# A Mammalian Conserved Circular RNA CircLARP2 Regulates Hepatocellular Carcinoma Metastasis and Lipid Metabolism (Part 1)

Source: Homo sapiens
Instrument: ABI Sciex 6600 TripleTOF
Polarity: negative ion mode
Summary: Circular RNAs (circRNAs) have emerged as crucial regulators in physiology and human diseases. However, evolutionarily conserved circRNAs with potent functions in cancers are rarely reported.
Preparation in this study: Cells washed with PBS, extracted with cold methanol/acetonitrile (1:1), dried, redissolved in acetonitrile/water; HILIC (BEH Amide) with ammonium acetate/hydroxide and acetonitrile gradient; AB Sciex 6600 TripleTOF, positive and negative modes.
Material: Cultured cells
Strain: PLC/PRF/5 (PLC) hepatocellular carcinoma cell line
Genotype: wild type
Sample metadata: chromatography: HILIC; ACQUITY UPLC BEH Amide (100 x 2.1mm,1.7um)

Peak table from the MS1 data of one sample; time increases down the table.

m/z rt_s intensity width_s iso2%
705.9995 442 3.2e3 6 -
621.0468 442 2.7e3 4 -
666.0549 442 2.0e3 9 -
1012.2138 442 2.0e3 4 -
685.0440 442 2.9e3 10 -
586.0494 442 2.8e3 5 -
691.0007 442 1.2e3 5 -
963.1324 443 2.2e3 4 -
429.0365 444 2.6e3 4 -
547.1082 444 2.0e3 4 -
975.1333 444 1.6e3 6 -
599.0908 444 6.5e3 4 -
537.0494 444 6.1e3 4 -
333.0625 445 9.6e3 6 -
229.0136 445 8.5e3 4 -
622.0731 445 5.6e3 8 -
432.0872 445 1.2e3 6 -
222.9798 446 9.2e3 6 -
141.0152 446 3.7e3 15 -
590.0958 446 2.8e3 5 -
586.0703 446 2.6e3 5 -
298.0321 446 1.8e3 6 -
283.1022 446 1.6e3 5 -
282.9979 446 1.4e3 8 -
436.1596 446 7.0e3 3 -
188.9622 446 6.0e3 7 -
481.0726 446 3.7e3 6 -
480.0309 446 3.7e3 6 -
590.0864 446 3.0e3 5 -
619.0752 446 2.6e3 4 -
576.0790 446 2.6e3 7 -
157.1218 446 2.5e3 10 -
334.1264 446 2.4e3 5 -
244.9578 446 2.0e3 4 -
175.0193 446 1.9e3 5 -
374.1552 446 1.8e3 4 -
302.9885 446 1.4e3 6 -
306.9462 446 1.3e3 4 -
762.0323 446 1.1e3 3 -
693.1179 447 8.9e3 5 9
406.0219 447 3.6e3 6 -
392.1311 447 3.2e3 3 -
415.0468 447 2.8e3 7 -
715.1088 447 2.4e3 3 -
115.0043 447 2.3e3 10 -
204.0329 447 2.2e3 6 -
458.0549 447 1.9e3 7 -
190.0163 447 1.3e3 11 -
133.0139 448 9.4e3 14 -
247.0393 448 8.4e3 10 -
518.0729 448 6.3e3 5 -
61.9880 448 6.3e3 9 -
154.0618 448 4.6e3 9 -
549.1349 448 3.4e3 5 -
183.0400 448 2.4e3 12 -
195.0417 448 2.1e3 5 -
145.0641 448 1.8e3 5 -
444.0311 448 1.2e3 3 -
526.1068 448 4.3e3 5 -
635.1215 448 3.6e3 4 -
191.0189 448 2.7e3 7 -
669.1103 448 2.2e3 3 -
248.9844 448 1.8e3 5 -
368.0366 448 1.4e3 7 -
460.0824 448 1.3e3 4 -
611.2115 448 1.2e3 4 -
637.1540 449 1.0e4 3 9
62.9637 449 8.1e3 8 -
343.0162 449 4.2e3 3 -
209.0577 449 3.1e3 5 -
497.1019 449 2.9e3 5 -
388.0557 449 2.8e3 5 -
569.1513 449 2.7e3 5 -
499.1149 449 2.7e3 3 -
691.0909 449 2.6e3 3 -
271.0555 449 1.9e3 6 -
253.0447 449 1.6e3 4 -
169.0609 449 1.6e3 7 -
404.0829 449 1.4e3 3 -
747.1145 449 1.1e3 4 -
670.0933 450 1.0e4 3 -
229.0116 450 1.0e4 21 -
563.0309 450 6.1e3 7 -
287.0349 450 6.0e3 5 -
581.1887 450 4.6e3 3 -
183.0765 450 4.5e3 5 -
227.0682 450 4.1e3 6 -
652.1046 450 1.7e3 4 -
292.0920 450 1.3e3 3 -
647.0696 450 8.6e3 3 -
605.0658 450 4.8e3 7 -
190.9521 450 3.8e3 4 -
470.0467 450 2.5e3 5 -
623.0764 450 1.4e3 12 -
1092.5116 450 1.3e3 5 -
621.0852 451 7.1e3 6 -
940.0964 451 5.3e3 3 -
857.1525 451 1.3e3 3 -
629.0562 452 7.2e3 7 -
768.1322 452 4.6e3 7 -
420.0063 452 2.5e3 6 -
934.0997 452 1.8e3 5 -
699.0190 452 1.5e3 7 -
1132.1156 452 5.7e3 3 -
1153.0912 452 3.6e3 6 -
499.0159 452 3.4e3 4 -
573.0367 452 2.6e3 6 -
522.0454 452 2.2e3 9 -
484.9758 452 1.9e3 5 -
664.9751 452 1.2e3 6 -
563.2712 453 1.0e4 6 -
969.0606 453 1.0e4 5 -
569.0759 453 3.8e3 7 -
889.0883 453 3.5e3 5 -
401.7341 453 3.0e3 7 -
814.9854 453 2.0e3 4 -
643.0223 453 7.5e3 8 -
645.0117 453 4.2e3 5 -
1175.0647 453 2.3e3 4 -
798.0526 453 1.6e3 4 -
769.1284 453 1.6e3 8 -
912.0731 453 1.6e3 6 -
210.0289 454 5.2e3 8 -
238.8943 454 1.8e3 6 -
192.0171 454 1.6e3 9 -
210.0322 455 5.0e3 6 -
697.0907 455 4.5e3 6 -
467.0926 455 3.4e3 3 -
603.0077 455 2.5e3 5 -
727.0227 455 2.1e3 3 -
644.0336 455 2.0e3 3 -
934.0688 455 2.0e3 8 -
494.9868 455 2.0e3 7 -
178.8847 455 1.6e3 14 -
422.0021 455 1.2e3 5 -
956.0943 455 1.2e3 4 -
138.0224 455 1.2e3 8 -
574.0224 455 1.2e3 4 -
911.0610 455 2.5e3 6 -
798.0716 455 2.0e3 6 -
912.0862 455 1.4e3 3 -
1175.1042 455 1.4e3 3 -
766.1157 455 1.3e3 5 -
1085.5025 455 1.3e3 5 -
556.0477 455 1.1e3 6 -
627.1214 456 5.1e3 4 -
128.0342 456 2.3e3 6 -
770.1018 456 1.3e3 6 -
668.0214 456 1.1e3 7 -
401.0070 457 9.2e3 11 -
622.0712 457 6.6e3 6 -
435.0223 457 5.3e3 9 -
553.0463 457 4.7e3 11 -
888.0877 457 1.9e3 5 -
275.1260 457 1.9e3 10 -
933.0467 457 1.8e3 8 -
630.0671 457 1.2e3 4 -
556.0151 457 1.2e3 5 -
1197.0373 457 1.2e3 7 -
645.0464 457 1.2e3 5 -
605.1433 457 1.1e3 4 -
485.0833 457 9.9e3 8 -
755.0760 457 2.5e3 3 -
322.0231 457 1.6e3 5 -
345.0080 457 1.6e3 5 -
463.1102 457 1.4e3 6 -
508.1094 457 1.3e3 5 -
671.0301 457 1.3e3 11 -
496.0081 457 1.1e3 7 -
62.9637 458 6.5e3 18 -
305.0440 458 6.3e3 12 -
472.0629 458 5.9e3 10 -
684.0567 458 4.6e3 10 -
402.0793 458 4.4e3 3 -
282.9444 458 3.0e3 14 -
259.0196 458 1.9e3 5 -
472.0075 458 1.7e3 5 -
190.9509 458 1.7e3 9 -
313.0466 459 6.4e3 10 -
637.0808 459 2.4e3 7 -
264.9314 459 2.1e3 5 -
836.2821 459 2.0e3 5 -
217.0007 459 2.0e3 11 -
496.0372 459 1.2e3 7 -
190.0182 459 1.1e3 16 -
243.0268 459 1.0e4 13 -
526.1074 459 1.0e4 7 -
590.1241 459 4.6e3 3 -
613.1048 459 3.3e3 3 -
188.9620 459 2.9e3 8 -
614.1046 459 2.9e3 6 -
544.0817 459 2.8e3 12 -
422.9536 459 2.4e3 12 -
669.0925 459 2.0e3 10 -
549.1367 459 1.8e3 9 -
168.0311 459 1.3e3 3 -
457.0017 459 1.2e3 5 -
463.1685 460 6.6e3 4 -
260.0404 460 1.9e3 4 -
453.0735 460 1.8e3 5 -
809.1566 461 3.3e3 4 -
646.0714 461 3.2e3 8 -
524.1122 461 2.0e3 5 -
398.0125 461 1.9e3 7 -
434.0229 461 1.7e3 11 -
404.1274 461 1.2e3 3 -
497.1012 461 2.9e3 6 24
443.1389 461 2.9e3 5 -
412.0420 461 2.3e3 9 -
379.0284 461 2.0e3 12 -
939.1163 461 1.5e3 4 -
469.5537 461 1.1e3 3 -
503.1270 462 9.9e3 8 6
469.0827 462 6.7e3 3 -
380.0146 462 4.0e3 17 -
567.0620 462 3.8e3 9 -
572.1137 462 2.8e3 5 -
417.0101 462 2.6e3 6 -
432.0942 462 1.9e3 11 -
390.1153 462 1.9e3 3 -
273.0374 462 1.4e3 11 -
558.0609 462 1.2e3 12 -
199.0009 463 8.5e3 10 -
609.0889 463 5.7e3 9 10
1199.5492 463 5.0e3 3 -
623.0890 463 5.0e3 8 -
530.0681 463 4.4e3 10 -
661.0741 463 3.9e3 8 -
632.0689 463 3.7e3 7 12
399.9737 463 3.6e3 12 -
572.1219 463 3.6e3 4 -
474.1867 463 2.3e3 6 -
744.3048 463 2.3e3 5 -
666.0398 463 1.5e3 5 -
631.0789 463 1.3e3 7 -
248.9763 463 1.2e3 6 -
674.0666 463 1.2e3 5 -
574.0869 463 1.2e3 6 -
333.0574 463 1.2e3 9 -
707.0342 463 1.1e3 6 -
732.0508 463 5.7e3 4 -
365.5193 463 3.0e3 3 -
331.0437 463 2.5e3 7 -
342.0078 463 1.9e3 6 -
282.0386 464 5.3e3 10 -
629.1369 464 5.0e3 3 -
493.0251 464 4.6e3 10 -
562.0492 464 4.1e3 6 -
331.0392 464 2.3e3 6 -
246.9676 464 1.3e3 5 -
630.2625 464 1.3e3 3 -
470.0476 465 7.9e3 4 -
580.0564 465 3.5e3 4 -
239.0158 465 1.5e3 10 -
297.0388 465 1.3e3 8 -
241.0441 465 1.2e3 8 -
516.0511 465 1.2e3 8 -
228.9567 465 1.1e3 8 -
489.0560 466 3.6e3 4 -
573.0568 466 2.6e3 8 -
204.0329 466 2.5e3 18 -
183.0395 466 2.0e3 17 -
701.3038 466 1.7e3 3 -
979.1213 466 1.5e3 4 -
596.0402 466 1.4e3 8 -
469.5426 466 1.2e3 3 -
168.9903 466 1.0e4 10 -
271.9986 466 5.5e3 10 -
581.0447 466 3.2e3 15 -
321.0414 466 1.9e3 5 -
248.0248 466 1.7e3 8 -
659.1135 466 1.3e3 6 -
463.1702 467 4.4e3 4 -
429.0206 467 3.4e3 8 -
424.0465 467 1.9e3 6 -
467.0887 467 1.9e3 3 -
582.0570 467 1.7e3 7 -
231.0264 467 1.5e3 8 -
532.0350 467 1.5e3 8 -
558.0666 467 1.2e3 10 -
519.0576 468 5.1e3 7 -
336.9969 468 3.3e3 7 -
448.0052 468 1.9e3 6 -
254.9886 468 1.6e3 5 -
406.0496 468 1.5e3 7 -
497.0685 468 1.5e3 4 -
431.0348 468 1.2e3 9 -
150.9818 468 1.2e3 5 -
94.9800 468 1.1e3 18 -
438.0201 468 4.1e3 5 -
171.1389 468 1.3e3 13 -
519.0503 469 5.4e3 7 -
166.9750 469 5.2e3 6 -
540.0552 469 4.8e3 10 -
205.0348 469 3.7e3 9 -
468.0332 469 3.5e3 6 -
196.0122 469 3.0e3 5 -
338.9890 469 2.8e3 10 -
332.0198 469 2.7e3 6 -
146.0456 469 2.4e3 6 -
128.0348 469 1.7e3 6 -
298.0338 469 1.3e3 8 -
358.9468 469 1.2e3 5 -
504.0022 469 1.2e3 8 -
629.0552 470 9.9e3 4 -
226.9403 470 1.1e3 5 -
491.0141 470 2.4e3 6 -
614.0142 470 2.2e3 6 -
373.0467 470 1.5e3 4 -
401.0147 471 9.2e3 7 -
332.9252 471 5.4e3 3 -
312.9503 471 4.9e3 4 -
211.0005 471 4.8e3 10 -
458.9498 471 4.3e3 4 -
196.9777 471 4.3e3 5 -
154.9743 471 2.7e3 8 -
584.9457 471 2.6e3 3 -
600.0099 471 2.2e3 5 -
376.1327 471 2.1e3 4 -
398.0193 471 1.5e3 8 -
192.9899 471 1.4e3 6 -
594.0307 471 1.3e3 5 -
642.8818 471 1.3e3 3 -
152.9866 471 1.3e3 3 -
513.0968 471 1.3e3 3 -
940.8704 471 1.2e3 4 -
604.9255 472 8.8e3 3 -
626.9073 472 3.8e3 4 -
446.9519 472 3.3e3 5 -
774.0844 472 2.9e3 4 -
638.0328 472 2.8e3 5 -
338.0679 472 2.8e3 4 -
614.0240 472 2.4e3 5 -
272.9588 472 2.1e3 5 -
522.0475 472 2.0e3 7 -
185.0547 472 1.5e3 3 -
456.0377 472 1.3e3 5 -
558.9802 472 1.3e3 4 -
613.0718 472 1.2e3 6 -
238.8909 472 1.2e3 11 -
504.0833 472 1.1e3 7 -
328.9271 472 1.1e3 7 -
317.0294 473 6.1e3 3 -
289.0310 473 4.3e3 11 -
583.9416 473 3.8e3 5 -
436.0051 473 1.6e3 6 -
476.9623 473 1.6e3 7 -
420.9938 473 1.5e3 5 -
132.0287 473 1.2e3 6 -
739.9843 473 1.2e3 5 -
359.0294 473 3.7e3 5 -
308.9770 473 3.5e3 10 -
499.0148 473 3.2e3 5 -
318.0933 473 2.2e3 4 -
479.0127 473 1.8e3 6 -
583.0566 474 3.0e3 7 -
808.0191 474 1.5e3 6 -
695.9763 474 1.1e3 5 -
482.9642 475 7.0e3 3 -
362.0530 475 5.6e3 6 -
806.9962 475 5.2e3 6 -
424.9820 475 5.1e3 3 -
371.0291 475 2.3e3 6 -
716.9536 475 2.1e3 5 -
605.0643 475 1.5e3 5 -
830.0301 475 1.3e3 5 -
638.0770 475 1.1e3 3 -
850.9720 475 1.8e3 3 -
239.0191 475 1.6e3 5 -
828.9898 475 1.4e3 5 -
602.9989 475 1.3e3 4 -
384.9825 476 8.1e3 13 -
322.0453 476 7.6e3 9 -
540.0459 476 3.3e3 8 -
462.9657 476 3.3e3 10 -
460.1660 476 2.0e3 3 -
459.0344 476 1.5e3 12 -
293.9988 476 1.4e3 7 -
608.0858 477 7.1e3 5 -
522.9525 477 5.2e3 6 -
294.9931 477 4.7e3 8 -
324.0367 477 4.4e3 5 -
428.0262 477 4.1e3 3 -
348.1018 477 2.3e3 4 -
502.9200 477 1.4e3 6 -
424.9746 477 5.1e3 5 -
173.0115 477 4.8e3 4 -
401.7361 477 4.7e3 8 -
217.0003 477 3.7e3 9 -
211.0046 477 3.0e3 12 -
131.0006 477 2.3e3 6 -
239.0128 477 2.0e3 5 -
822.1381 477 1.6e3 3 -
391.0385 477 1.3e3 8 -
727.0359 477 1.3e3 8 -
389.0457 478 1.0e4 3 -
154.0635 478 3.6e3 5 -
305.0161 478 2.7e3 8 -
184.0382 478 2.0e3 4 -
866.1021 478 1.7e3 4 -
